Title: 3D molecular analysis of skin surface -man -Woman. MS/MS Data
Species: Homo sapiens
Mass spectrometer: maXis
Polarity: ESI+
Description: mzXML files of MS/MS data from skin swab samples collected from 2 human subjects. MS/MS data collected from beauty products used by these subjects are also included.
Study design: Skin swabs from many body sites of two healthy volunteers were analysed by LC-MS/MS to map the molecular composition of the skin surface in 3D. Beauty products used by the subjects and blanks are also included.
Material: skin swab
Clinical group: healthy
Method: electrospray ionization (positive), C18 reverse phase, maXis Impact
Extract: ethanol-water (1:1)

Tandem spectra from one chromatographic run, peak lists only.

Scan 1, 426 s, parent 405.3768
79.9116(13) 98.9755(8) 107.0728(11) 113.8668(10) 175.0812(15) 215.1351(8) 240.0350(7) 263.1449(8) 264.8778(8) 277.1845(10) 293.0587(10) 297.9604(10) 298.2490(5) 302.9685(10) 313.2790(8) 325.2711(100) 325.8313(4) 325.9354(7) 326.2701(26) 328.2278(3) 328.7507(6) 331.0602(6) 331.8499(6) 336.0389(7) 341.8673(5) 383.1655(10) 387.3015(6) 403.0719(4) 403.2777(11)

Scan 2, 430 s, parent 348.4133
128.9459(38) 160.1278(100) 218.1724(78) 276.3272(64) 305.2449(66) 307.2611(88) 340.1515(64)

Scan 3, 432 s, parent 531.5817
133.0774(54) 160.1311(93) 221.0092(71) 267.1695(54) 287.0574(68) 306.2264(86) 309.2388(76) 309.6659(73) 313.2900(100) 361.1082(80) 393.2851(49) 407.7641(90) 429.2475(54) 430.7330(66) 433.2599(56) 445.1656(59) 471.2821(64) 498.4629(69) 505.3190(54) 511.2856(68) 522.2957(71) 528.2974(90) 529.3448(53)

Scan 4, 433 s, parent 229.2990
101.0634(74) 103.0757(49) 135.9834(61) 143.1406(65) 162.0560(100) 182.1287(54) 184.8916(54) 191.1752(46) 191.1945(30) 197.1027(74) 209.1887(56) 210.1107(67) 212.1288(74) 227.0887(25) 227.1546(54)

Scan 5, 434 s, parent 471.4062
142.9348(73) 174.0330(96) 200.9541(71) 253.2157(73) 265.9584(42) 271.1169(47) 277.2154(84) 293.2950(55) 307.1716(45) 311.2954(60) 325.3156(64) 329.2249(87) 337.2597(60) 346.6684(78) 347.2206(65) 367.3066(100) 368.2758(53) 373.0876(38) 395.9860(76) 405.9630(64) 419.9046(53) 433.3356(35) 438.2538(45) 438.2997(73) 461.2506(75) 461.8577(60) 466.2943(58) 468.4581(60) 469.2983(65) 471.4000(38)

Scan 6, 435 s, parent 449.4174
111.9770(6) 242.9209(7) 247.0288(11) 255.2344(7) 256.2295(5) 291.1758(3) 293.2779(10) 315.0155(9) 316.2351(9) 319.2607(4) 323.2194(9) 324.2290(8) 324.9747(11) 326.8103(9) 327.0765(5) 327.7390(10) 331.1774(7) 344.7002(10) 346.0684(10) 367.7300(4) 368.8412(12) 369.2965(100) 369.7130(4) 370.2953(44) 371.2995(8) 371.4560(3) 372.6688(8) 380.3406(6) 386.1369(7) 390.2928(9) 422.4651(9) 439.2542(7) 447.1389(8) 447.2153(10) 447.2778(11) 447.7693(10)

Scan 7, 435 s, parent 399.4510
141.0557(71) 169.0993(65) 200.2579(37) 201.8040(71) 210.9653(53) 215.0747(88) 231.0549(61) 235.2752(39) 239.2998(59) 244.9317(59) 246.9355(82) 252.9149(61) 257.0870(67) 265.9649(90) 309.7507(67) 331.2969(90) 331.3694(67) 339.9546(94) 347.6991(78) 357.2061(100) 368.2300(78) 380.4609(69) 387.4284(69) 393.0691(61) 393.9138(55) 395.0837(47) 395.9662(82) 397.2660(90) 397.3215(55)

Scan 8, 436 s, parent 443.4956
142.9766(78) 171.1031(63) 173.1236(45) 192.1093(63) 197.2231(85) 209.1401(22) 225.8104(10) 271.1698(57) 288.9260(85) 290.8436(100) 297.8796(90) 323.2163(83) 362.9688(42) 375.2707(47) 404.2816(40) 424.2673(38) 441.2548(53) 441.3050(58) 441.3384(70) 441.7691(57)

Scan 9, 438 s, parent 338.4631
110.1072(60) 125.1477(70) 135.0006(39) 135.1245(60) 195.1723(54) 212.2051(40) 215.7708(7) 226.2179(39) 233.2176(34) 237.2767(57) 260.0607(65) 265.2170(35) 282.2782(60) 296.2925(35) 303.3002(54) 304.3086(56) 307.9128(44) 321.3177(100) 322.3164(40) 325.2668(43)

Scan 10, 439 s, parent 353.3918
111.0611(16) 158.0513(19) 173.9259(18) 185.8593(9) 195.0914(9) 209.1951(16) 212.2163(18) 215.9750(13) 216.7477(6) 220.9276(18) 232.8345(19) 244.8981(23) 256.8326(11) 261.2553(14) 295.2688(31) 295.7032(7) 296.8437(17) 303.2997(13) 309.1775(14) 313.2860(31) 314.2910(16) 321.3085(42) 321.9802(6) 331.3016(39) 332.1060(23) 332.3127(17) 338.3390(100) 338.3981(18) 339.3541(14) 341.3732(12) 342.3040(8) 351.1966(13) 351.2526(16) 351.2875(23)

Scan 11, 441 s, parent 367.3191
115.0554(64) 134.9992(41) 207.8128(20) 222.7560(37) 264.2838(59) 280.0824(44) 288.1520(100) 296.9154(85) 296.9874(10) 315.2562(56) 326.1780(86) 350.3391(64) 352.8090(63) 365.1306(68) 365.1899(61) 365.2660(54)

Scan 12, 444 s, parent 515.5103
145.0876(13) 190.1204(13) 197.2202(19) 212.0218(13) 226.9600(16) 239.1494(16) 241.2587(15) 278.2172(13) 283.2649(18) 296.9221(16) 305.1491(15) 351.2669(13) 364.0499(16) 373.2688(16) 412.1653(16) 416.7632(15) 422.2693(14) 435.3660(100) 436.3662(29) 437.3634(15) 443.3722(12) 445.2639(14) 459.2960(15) 496.2549(17) 501.0270(16) 503.9978(18) 512.2104(13) 512.3094(14) 512.8140(14)

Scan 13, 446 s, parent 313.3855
107.0527(18) 109.1006(14) 118.0758(15) 129.0889(15) 131.0871(16) 135.0425(45) 139.1129(11) 146.0743(15) 147.0717(13) 150.0657(14) 161.0932(28) 165.1586(18) 177.0518(25) 178.0540(13) 203.0981(12) 204.1117(17) 219.2033(14) 239.2385(11) 240.2336(17) 258.2627(17) 280.0323(12) 295.1931(12) 299.1928(15) 303.7429(11) 310.9499(10) 311.1560(100)

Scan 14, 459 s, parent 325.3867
129.0914(80) 161.0221(53) 235.1997(60) 239.1098(33) 259.7075(53) 267.0475(77) 275.1165(100) 276.0679(30) 278.7624(60) 285.1407(68) 287.3593(62) 302.9777(80) 315.1755(70) 319.8380(73) 322.1124(43)

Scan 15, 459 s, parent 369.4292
107.0859(59) 134.0555(45) 149.1279(68) 179.7925(60) 210.9198(33) 237.0098(22) 244.8640(85) 252.0052(18) 256.8327(19) 286.9479(33) 298.9010(56) 336.1143(63) 336.3551(93) 359.4259(63) 365.0118(14) 367.2737(100) 367.8343(37)

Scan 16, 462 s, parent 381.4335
107.0819(94) 109.9840(39) 135.0019(84) 178.0440(47) 197.0421(86) 210.0424(100) 210.9576(98) 211.0674(37) 221.2238(61) 250.1484(67) 267.1551(51) 283.1452(65) 298.1621(63) 300.7101(59) 307.0613(55) 309.6750(47) 314.8403(55) 319.2123(57) 323.8257(96) 338.3400(74) 376.4638(18) 379.2875(82) 379.4348(25)

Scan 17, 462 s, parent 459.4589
111.1200(16) 122.0947(19) 123.1170(26) 135.0042(31) 153.1422(11) 202.1471(26) 230.1494(31) 265.1716(19) 283.2691(14) 293.2758(21) 341.2377(17) 344.1884(18) 357.0761(21) 363.2238(34) 366.2831(21) 389.1318(18) 413.4563(11) 415.2669(17) 419.2217(33) 446.2105(17) 456.3379(84) 457.2060(26) 457.2853(23) 457.3446(100)

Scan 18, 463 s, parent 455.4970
192.0986(87) 219.1213(60) 241.1324(52) 243.7784(77) 269.0575(74) 310.1861(55) 327.1459(58) 344.0587(19) 345.8918(85) 383.9594(32) 385.1807(61) 385.2979(55) 388.1780(58) 389.7477(52) 402.7073(69) 406.1888(65) 412.8814(100) 434.9539(13) 448.2634(21) 453.2928(100) 453.7740(53)

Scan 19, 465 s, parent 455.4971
217.0906(12) 323.8896(59) 331.0588(80) 364.3656(76) 382.8138(100) 409.9229(71) 417.2514(76) 420.2116(63) 437.3017(71) 437.3350(41) 450.3216(39) 453.3162(63)

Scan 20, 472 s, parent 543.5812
131.0863(76) 173.0845(43) 227.0563(72) 270.9809(55) 282.2582(83) 291.8969(79) 336.1069(59) 336.9428(67) 378.2529(28) 415.1203(57) 448.2296(57) 455.1228(55) 474.9333(74) 477.3474(90) 479.1925(64) 480.5002(72) 492.9278(29) 499.2567(45) 513.4413(33) 522.3940(52) 523.4634(67) 540.8462(55) 541.3276(57) 541.5128(50) 541.9991(100)

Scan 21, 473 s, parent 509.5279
107.0857(38) 109.0612(36) 135.0454(40) 165.0820(39) 191.0847(31) 235.1718(30) 237.1135(27) 239.1493(39) 241.9454(30) 246.8541(39) 270.9731(29) 303.9060(29) 309.1596(31) 315.2915(22) 343.9179(20) 364.0347(23) 382.3268(31) 383.8730(19) 384.2707(28) 418.7032(47) 429.3111(25) 450.1226(16) 453.3876(37) 467.7829(20) 490.5267(49) 492.4059(20) 493.1524(27) 494.4082(24) 495.3643(23) 502.2616(37) 506.3279(23) 507.2929(100) 507.3222(59) 507.8066(34)

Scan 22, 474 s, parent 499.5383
145.0876(58) 149.0766(78) 173.0843(53) 214.8533(66) 226.9480(76) 279.0775(73) 299.9506(70) 301.2029(44) 320.8631(76) 344.8115(68) 362.9280(71) 365.1252(49) 375.1049(85) 481.3504(56) 496.3214(100) 496.8047(64) 497.1862(75) 497.2572(59) 497.3904(49)

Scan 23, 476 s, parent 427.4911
113.0600(100) 124.1544(53) 147.1539(71) 205.2536(20) 233.1958(59) 270.3187(63) 345.2295(82) 348.3087(76) 384.3414(65) 387.1866(69) 396.1969(73) 398.1400(12) 404.4980(43) 411.2130(37) 419.7344(92) 425.1313(100) 425.2892(76) 425.3632(86)

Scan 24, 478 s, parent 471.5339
173.1291(51) 210.8994(65) 260.9853(55) 300.2165(100) 331.1603(67) 343.7007(44) 367.2085(75) 378.2568(80) 378.9615(55) 394.1757(22) 395.2114(67) 404.0221(91) 407.3245(55) 428.9861(67) 448.8239(62) 461.2007(25) 469.3835(76)

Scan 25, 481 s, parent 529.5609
149.0963(51) 151.0757(66) 174.0362(40) 253.8697(58) 303.9344(45) 313.2603(22) 325.2198(62) 355.9449(65) 430.5291(43) 460.1589(51) 463.2041(49) 464.2174(28) 468.3693(45) 484.9818(80) 487.4037(23) 495.3432(51) 496.3357(100) 526.2537(28) 526.3312(72) 526.3613(62) 526.4089(55) 527.3177(62) 527.4412(49) 529.5591(29)

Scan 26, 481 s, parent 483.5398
97.1085(42) 107.0859(34) 109.0988(31) 123.0816(47) 139.9359(33) 141.0680(43) 159.9659(30) 162.2035(25) 171.0993(42) 190.1291(28) 206.9449(35) 220.9070(38) 227.1225(50) 228.1281(32) 255.1581(42) 359.2147(44) 361.0121(31) 393.2126(22) 417.3209(30) 425.3385(31) 430.2237(46) 452.2972(65) 452.8167(41) 452.9974(19) 467.3837(37) 480.3347(24) 481.1506(23) 481.2654(80) 481.3078(80) 481.3493(100) 481.8143(35)

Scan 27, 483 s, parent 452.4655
199.0637(18) 201.9517(34) 209.0513(19) 215.0667(31) 225.7929(33) 260.2466(31) 307.8601(24) 375.3331(24) 376.3052(23) 381.2924(100) 381.6897(23) 382.3052(58) 383.2074(12) 383.8503(14) 403.2747(25) 409.1822(19) 411.2860(19) 415.3922(26) 423.3546(21) 435.3650(18) 449.2120(15) 449.3133(16) 449.3512(21) 449.8238(42) 450.2787(26) 450.3599(17)

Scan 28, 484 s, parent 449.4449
90.9771(6) 129.0328(4) 144.9778(6) 151.0294(3) 231.0499(6) 234.7455(9) 250.1956(7) 289.1027(6) 320.2868(6) 321.1599(8) 323.9223(5) 325.1124(5) 352.7052(4) 359.0868(5) 368.2087(6) 377.9129(4) 381.0178(4) 381.2942(100) 381.6861(8) 382.2989(27) 382.3862(4) 383.3011(10) 383.7298(3) 403.2830(5) 404.2787(5) 430.0589(7) 430.3437(9) 447.1146(4) 447.2072(4) 447.3152(16)

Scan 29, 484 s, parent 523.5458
253.1028(34) 255.1424(57) 260.9503(38) 262.7469(39) 271.1476(31) 319.1803(47) 339.2850(100) 347.2295(45) 381.3012(30) 387.3164(46) 390.1215(32) 419.0954(40) 433.2546(33) 455.2446(78) 456.2321(32) 461.3124(29) 476.2184(23) 503.4678(25) 504.3478(33) 507.2701(38) 509.3697(35) 520.0824(53) 520.3911(41) 521.2039(21) 521.2629(32) 521.3365(63)

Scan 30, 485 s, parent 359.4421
95.0858(12) 100.1178(12) 109.1009(10) 137.1302(13) 138.1386(13) 139.1484(12) 153.1593(11) 159.1340(6) 169.1944(10) 179.1581(8) 226.9521(6) 249.2594(16) 267.2694(42) 268.2681(20) 269.2758(10) 269.8677(6) 270.9508(9) 273.2583(12) 285.2886(13) 303.7124(7) 315.2250(7) 339.7980(7) 340.8736(8) 341.2263(6) 341.3018(100) 341.3550(13) 341.9288(7) 342.3065(19) 342.9635(10) 343.3174(12) 344.7087(6) 350.7048(6) 357.1096(10) 357.1924(6)

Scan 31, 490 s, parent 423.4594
91.8941(69) 132.9887(83) 253.1280(90) 319.9271(100) 334.2602(69) 335.1885(88) 353.2354(63) 353.7934(63) 355.1908(79) 381.3090(56) 385.2305(58) 396.3875(96) 407.3249(81) 419.9185(25) 421.2937(100) 421.3264(100)

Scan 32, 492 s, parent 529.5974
115.9750(35) 116.9671(28) 121.1004(38) 167.0669(26) 176.1529(41) 218.9356(29) 226.9482(29) 242.9246(30) 255.2277(28) 270.9767(35) 284.1198(35) 304.9200(40) 311.2978(28) 313.3056(36) 364.1641(30) 405.7555(46) 439.1342(37) 464.2480(35) 467.3530(37) 484.9592(33) 493.2943(100) 495.8121(28) 496.8007(42) 508.3816(37) 509.6741(54) 511.8506(47) 521.8390(26) 521.8845(28) 526.3260(33) 527.4313(25)

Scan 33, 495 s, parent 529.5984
130.0312(47) 136.0370(49) 138.8573(41) 176.1503(35) 201.8751(53) 205.8897(37) 214.2210(42) 225.0875(41) 234.1569(37) 235.9599(34) 253.1434(33) 255.9753(42) 281.0124(36) 295.1523(42) 328.0856(51) 357.2370(42) 366.1032(38) 404.0098(47) 407.3282(47) 430.9250(56) 452.3547(53) 453.3625(49) 456.3246(45) 463.1981(36) 465.2732(47) 476.9037(50) 481.4904(35) 493.2986(48) 495.3176(100) 495.8431(43) 498.3142(40) 509.4000(41) 510.3885(38) 526.2301(40) 526.3077(48) 527.3589(40)

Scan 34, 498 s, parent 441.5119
165.9318(47) 215.0574(76) 249.1792(83) 262.9236(88) 303.2715(69) 306.2032(36) 306.8930(100) 315.1571(71) 319.0122(71) 326.2066(53) 341.1594(64) 354.7138(33) 358.3093(41) 367.1850(81) 375.2551(64) 376.7986(47) 395.3175(43) 399.3633(88) 403.2818(69) 432.8972(55) 432.9261(45) 433.0545(79) 439.2305(81) 439.3318(78)

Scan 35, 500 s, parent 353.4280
101.0456(36) 129.0823(36) 159.0284(32) 160.1344(36) 161.8639(22) 202.2174(16) 212.1669(36) 238.9249(23) 239.2295(14) 270.9832(32) 284.8112(22) 287.0892(30) 292.2844(41) 295.2856(27) 313.2844(100) 313.3268(34) 314.2888(30) 331.3049(26) 331.8412(15) 331.9391(11) 332.3053(36) 333.3980(9) 335.3994(20) 338.3503(23) 350.9727(11) 351.2859(27) 351.6739(13)

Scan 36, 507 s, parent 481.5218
153.0234(45) 226.9478(83) 232.2604(94) 276.9273(72) 319.1826(72) 347.8142(79) 355.9062(70) 367.3029(85) 377.7993(70) 378.9798(89) 411.0991(70) 411.2928(70) 413.3171(55) 439.1834(17) 439.3669(66) 451.0767(64) 453.4294(74) 454.1416(49) 467.3822(100) 474.0392(45) 478.2335(51) 479.3636(72) 479.7708(64)

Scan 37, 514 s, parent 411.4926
274.0179(63) 276.8778(67) 278.1838(46) 295.1519(63) 298.2950(47) 324.8027(53) 342.1634(86) 350.3461(53) 352.8460(65) 355.6849(65) 370.3831(40) 370.7394(54) 387.4404(79) 408.3644(51) 409.0040(67) 409.1844(72) 409.2853(67) 409.3864(54) 409.7609(100)

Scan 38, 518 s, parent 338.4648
109.0211(30) 109.1022(26) 114.0942(69) 121.1041(30) 132.9831(13) 133.0749(34) 135.0817(39) 141.1686(11) 149.1293(38) 156.1325(36) 165.1553(24) 170.1613(36) 174.1820(8) 194.1962(26) 198.1901(34) 205.0842(27) 213.2161(31) 223.2005(31) 226.2165(26) 235.2469(42) 240.2263(27) 241.2359(40) 268.2596(24) 273.1017(26) 282.2798(36) 296.3004(23) 301.7092(35) 303.2997(24) 304.3014(50) 321.2216(20) 321.3143(100) 321.8495(31) 322.3209(15) 336.1813(31)

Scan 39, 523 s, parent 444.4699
135.0033(64) 175.9489(73) 191.8660(45) 242.9205(68) 266.3345(36) 270.1965(48) 275.1184(85) 310.0058(77) 332.2966(35) 339.1106(65) 348.9313(30) 349.7384(59) 361.9900(38) 381.2990(59) 388.0075(85) 399.4217(33) 401.3647(74) 418.2825(100) 419.7692(76) 427.3571(48) 441.2555(80) 441.3218(52) 441.7593(62) 442.1942(44) 442.3323(55) 442.3751(33)

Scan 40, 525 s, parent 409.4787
77.9018(45) 90.9686(65) 124.8572(44) 134.9959(73) 176.0908(64) 184.8905(60) 208.1958(76) 222.1073(73) 226.9524(75) 236.2974(35) 260.2666(62) 268.2756(100) 271.0138(96) 275.1140(58) 279.8506(47) 285.8912(95) 291.9793(42) 296.8910(69) 301.0315(75) 323.2282(62) 332.7525(71) 333.7151(58) 340.9145(95) 342.0434(64) 344.9568(67) 356.9822(36) 393.2760(64) 397.9937(75) 400.8810(55) 405.2033(49) 405.7041(64) 407.1735(75) 407.1995(80)
